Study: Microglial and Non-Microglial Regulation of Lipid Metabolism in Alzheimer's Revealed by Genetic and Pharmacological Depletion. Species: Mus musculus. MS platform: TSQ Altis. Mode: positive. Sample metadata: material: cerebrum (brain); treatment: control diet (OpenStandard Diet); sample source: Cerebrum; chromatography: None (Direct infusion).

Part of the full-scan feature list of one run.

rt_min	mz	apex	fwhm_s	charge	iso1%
0.08	982.5	3.2e5	18	-	-
0.10	748.2	4.5e5	5	-	-
0.12	673.6	5.2e5	9	-	-
0.12	500.3	3.8e5	26	-	-
0.13	966.8	2.6e5	39	-	-
0.13	911.5	2.5e5	14	-	-
0.13	890.8	2.3e5	10	-	-
0.15	583.5	1.6e6	4	-	-
0.15	749.0	5.2e5	9	-	-
0.15	939.8	4.2e5	3	-	-
0.15	854.2	2.8e5	8	-	-
0.17	685.1	5.7e5	8	-	-
0.17	899.7	5.5e5	359	-	-
0.17	512.7	3.4e5	5	-	-
0.18	543.6	3.8e5	9	-	-
0.18	971.9	2.5e5	21	1	60
0.20	640.9	3.5e5	14	-	-
0.20	684.5	3.3e5	11	-	-
0.22	572.2	6.4e5	8	-	-
0.22	540.1	3.2e5	16	-	-
0.22	636.7	3.1e5	27	-	-
0.22	982.8	2.7e5	11	-	-
0.22	864.3	2.3e5	19	-	-
0.23	730.3	4.2e5	15	-	-
0.23	557.2	3.6e5	32	-	-
0.23	555.6	3.4e5	21	-	-
0.23	937.6	3.3e5	38	-	-
0.23	720.8	3.2e5	4	-	-
0.25	845.5	4.6e5	17	-	-
0.25	989.7	3.9e5	6	-	-
0.25	720.0	2.8e5	11	-	-
0.25	824.8	2.5e5	11	-	-
0.25	542.6	2.3e5	10	-	-
0.27	897.7	2.5e5	15	-	-
0.28	551.4	4.3e5	38	-	-
0.28	778.9	3.7e5	11	-	-
0.28	611.9	2.2e5	5	-	-
0.28	878.0	2.2e5	10	-	-
0.30	663.2	3.2e5	12	-	-
0.30	948.7	2.9e5	6	-	-
